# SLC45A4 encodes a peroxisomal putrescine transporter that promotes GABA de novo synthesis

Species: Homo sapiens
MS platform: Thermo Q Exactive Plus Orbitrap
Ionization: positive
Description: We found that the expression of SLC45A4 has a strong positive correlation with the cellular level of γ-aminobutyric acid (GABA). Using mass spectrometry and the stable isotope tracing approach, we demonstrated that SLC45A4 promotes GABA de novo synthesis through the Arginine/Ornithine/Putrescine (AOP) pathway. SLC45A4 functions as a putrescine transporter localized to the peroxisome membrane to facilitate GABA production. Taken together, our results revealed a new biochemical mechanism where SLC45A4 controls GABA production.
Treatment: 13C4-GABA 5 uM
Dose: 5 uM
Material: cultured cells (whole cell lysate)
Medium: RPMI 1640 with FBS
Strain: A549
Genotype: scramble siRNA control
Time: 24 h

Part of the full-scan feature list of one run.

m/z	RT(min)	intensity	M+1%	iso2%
322.989	4.35	5.2e4	-	-
320.843	4.37	3.6e4	-	-
401.206	4.38	3.3e4	-	-
167.169	4.38	8.2e4	-	-
114.128	4.43	1.2e5	-	-
384.207	4.43	5.0e4	-	-
157.083	4.43	4.4e4	-	-
142.122	4.45	3.1e4	-	-
146.980	4.46	1.3e5	-	-
365.135	4.46	5.9e4	-	-
252.180	4.46	5.4e4	-	-
144.982	4.46	2.6e5	-	-
235.154	4.46	7.0e4	-	-
420.970	4.46	4.2e4	-	-
324.951	4.46	3.3e4	-	-
128.953	4.47	7.3e4	-	-
324.216	4.47	6.0e4	-	-
149.013	4.47	5.0e4	-	-
261.109	4.48	1.8e5	-	-
107.120	4.48	4.3e4	-	-
284.185	4.48	2.2e5	-	-
102.128	4.49	1.5e5	-	-
320.341	4.49	6.2e4	-	-
187.191	4.49	3.6e4	-	-
322.185	4.50	2.5e5	-	-
89.071	4.50	1.3e5	-	-
160.133	4.50	8.5e4	-	-
248.965	4.51	5.9e4	-	-
285.188	4.51	4.0e4	-	-
166.963	4.51	3.3e4	-	-
207.989	4.52	8.6e4	-	-
192.138	4.52	8.1e4	-	-
125.986	4.52	6.4e4	-	-
159.185	4.52	5.2e4	-	-
90.092	4.52	1.5e5	-	-
115.118	4.52	1.1e5	-	-
135.101	4.52	6.0e4	-	-
91.441	4.53	4.0e4	-	-
287.244	4.53	3.3e4	-	-
167.013	4.54	2.1e5	-	-
